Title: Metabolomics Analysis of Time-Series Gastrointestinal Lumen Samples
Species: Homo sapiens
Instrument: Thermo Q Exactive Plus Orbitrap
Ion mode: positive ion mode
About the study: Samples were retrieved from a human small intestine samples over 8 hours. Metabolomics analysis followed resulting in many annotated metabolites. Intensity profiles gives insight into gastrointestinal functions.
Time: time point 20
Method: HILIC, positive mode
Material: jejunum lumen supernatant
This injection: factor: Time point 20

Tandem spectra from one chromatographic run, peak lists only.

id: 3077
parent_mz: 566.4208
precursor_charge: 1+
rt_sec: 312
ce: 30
peaks:
  59.061: 100
  117.085: 88
  304.186: 2
  521.272: 4

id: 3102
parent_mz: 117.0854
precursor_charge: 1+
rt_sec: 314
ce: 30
peaks:
  75.063: 1
  89.090: 9
  107.101: 2
  117.085: 100

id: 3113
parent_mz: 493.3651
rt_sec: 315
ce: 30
peaks:
  76.039: 14
  175.147: 6
  199.149: 12
  309.263: 7
  319.241: 11
  337.255: 29
  412.284: 100
  430.297: 23
  485.224: 6

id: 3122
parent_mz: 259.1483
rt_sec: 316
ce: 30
peaks:
  84.065: 66
  129.066: 73
  130.050: 100
  165.116: 59

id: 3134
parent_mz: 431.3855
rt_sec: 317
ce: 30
peaks:
  81.070: 100
  95.085: 100
  166.964: 59
  302.262: 66

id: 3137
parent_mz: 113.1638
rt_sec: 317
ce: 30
peaks:
  70.065: 100
  96.081: 89

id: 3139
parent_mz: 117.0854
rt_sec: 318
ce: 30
peaks:
  72.044: 1
  89.090: 9
  107.101: 2
  117.085: 100

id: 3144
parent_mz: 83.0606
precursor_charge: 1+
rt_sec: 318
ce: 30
peaks:
  56.050: 2
  83.061: 100

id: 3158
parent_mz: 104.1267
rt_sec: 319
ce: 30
peaks:
  58.065: 7
  59.073: 3
  60.081: 100

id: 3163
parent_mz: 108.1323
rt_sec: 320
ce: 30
peaks:
  58.066: 1
  60.081: 11
  61.087: 7
  108.132: 100

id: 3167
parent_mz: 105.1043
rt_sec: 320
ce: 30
peaks:
  58.065: 5
  59.069: 7
  60.081: 68
  61.084: 100

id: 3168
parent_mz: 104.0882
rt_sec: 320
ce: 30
peaks:
  58.065: 8
  59.073: 3
  60.081: 100

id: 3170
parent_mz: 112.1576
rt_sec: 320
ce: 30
peaks:
  68.131: 26
  69.138: 7
  95.024: 1
  112.157: 100

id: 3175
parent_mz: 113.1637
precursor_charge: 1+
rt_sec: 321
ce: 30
peaks:
  66.116: 1
  69.138: 26
  113.164: 100

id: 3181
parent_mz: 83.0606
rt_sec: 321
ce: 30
peaks:
  56.050: 2
  83.061: 100

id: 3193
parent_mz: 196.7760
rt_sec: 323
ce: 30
peaks:
  67.054: 30
  69.070: 30
  81.070: 73
  83.086: 30
  84.044: 100
  95.086: 90
  178.159: 30

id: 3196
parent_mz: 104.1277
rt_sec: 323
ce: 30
peaks:
  58.065: 8
  59.073: 3
  60.081: 100

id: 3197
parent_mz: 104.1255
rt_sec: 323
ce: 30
peaks:
  58.065: 7
  59.073: 2
  60.081: 100
  104.128: 3

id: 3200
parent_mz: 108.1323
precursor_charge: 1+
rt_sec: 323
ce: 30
peaks:
  58.066: 1
  59.073: 1
  60.081: 13
  61.087: 7
  108.132: 100

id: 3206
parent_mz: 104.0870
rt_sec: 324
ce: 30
peaks:
  58.065: 7
  59.073: 3
  60.081: 100

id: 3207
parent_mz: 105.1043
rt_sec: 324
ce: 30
peaks:
  58.066: 6
  59.069: 9
  60.081: 75
  61.084: 100

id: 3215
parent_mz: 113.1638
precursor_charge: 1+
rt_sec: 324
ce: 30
peaks:
  66.116: 1
  68.130: 1
  69.138: 24
  113.164: 100

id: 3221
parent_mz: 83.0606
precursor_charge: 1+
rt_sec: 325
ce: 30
peaks:
  56.050: 2
  83.061: 100

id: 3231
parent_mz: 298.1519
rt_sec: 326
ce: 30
peaks:
  62.993: 5
  137.046: 100
  138.049: 6
  229.912: 6

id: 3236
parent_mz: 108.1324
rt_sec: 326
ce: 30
peaks:
  58.065: 2
  60.081: 14
  61.087: 8
  108.132: 100

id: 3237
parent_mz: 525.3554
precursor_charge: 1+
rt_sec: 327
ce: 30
peaks:
  86.097: 7
  125.000: 4
  184.074: 100
  185.077: 21
  197.018: 5
  229.027: 4
  319.243: 9
  337.253: 52
  355.263: 20
  380.204: 4
  410.306: 5
  413.060: 4
  454.295: 20
  472.307: 10

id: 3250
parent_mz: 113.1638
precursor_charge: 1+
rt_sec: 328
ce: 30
peaks:
  70.065: 91
  96.081: 100

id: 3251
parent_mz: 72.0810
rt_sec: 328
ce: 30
peaks:
  55.055: 2
  72.081: 100

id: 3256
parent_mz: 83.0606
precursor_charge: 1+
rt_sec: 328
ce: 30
peaks:
  56.050: 2
  83.061: 100

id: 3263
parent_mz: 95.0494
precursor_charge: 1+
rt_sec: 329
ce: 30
peaks:
  67.055: 14
  95.049: 100

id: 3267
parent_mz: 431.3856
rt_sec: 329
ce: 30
peaks:
  62.006: 48
  71.014: 43
  81.070: 100
  95.086: 95
  215.897: 51
  266.714: 56
  304.158: 60
  304.194: 72

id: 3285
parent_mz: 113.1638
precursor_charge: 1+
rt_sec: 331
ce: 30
peaks:
  70.065: 100
  96.081: 59

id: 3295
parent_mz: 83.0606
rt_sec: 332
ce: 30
peaks:
  56.050: 2
  83.061: 100

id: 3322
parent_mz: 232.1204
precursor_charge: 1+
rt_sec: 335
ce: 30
peaks:
  58.908: 9
  61.887: 9
  141.001: 39
  142.004: 60
  158.028: 67
  159.031: 72
  197.191: 41
  201.175: 8
  215.094: 100

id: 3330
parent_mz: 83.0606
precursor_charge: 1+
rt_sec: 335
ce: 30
peaks:
  56.050: 2
  83.061: 100

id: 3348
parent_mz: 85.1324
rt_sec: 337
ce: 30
peaks:
  66.116: 47
  68.130: 100
  85.132: 47

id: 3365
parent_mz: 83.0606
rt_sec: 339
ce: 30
peaks:
  56.050: 2
  83.061: 100

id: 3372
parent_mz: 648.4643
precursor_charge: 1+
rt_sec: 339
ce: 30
peaks:
  56.033: 3
  126.022: 8
  145.101: 3
  159.117: 3
  213.164: 2
  227.180: 2
  241.196: 3
  250.112: 3
  253.197: 4
  255.211: 2
  379.301: 17
  504.315: 100
  522.326: 35
  540.336: 9
  558.346: 2
  585.395: 4
  603.404: 35

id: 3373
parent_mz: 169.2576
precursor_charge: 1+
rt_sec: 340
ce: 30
peaks:
  81.070: 26
  85.116: 59
  109.065: 100
  123.081: 31

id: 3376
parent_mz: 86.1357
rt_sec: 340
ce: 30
peaks:
  67.113: 7
  67.119: 44
  68.130: 3
  69.127: 14
  69.133: 100
  86.136: 49
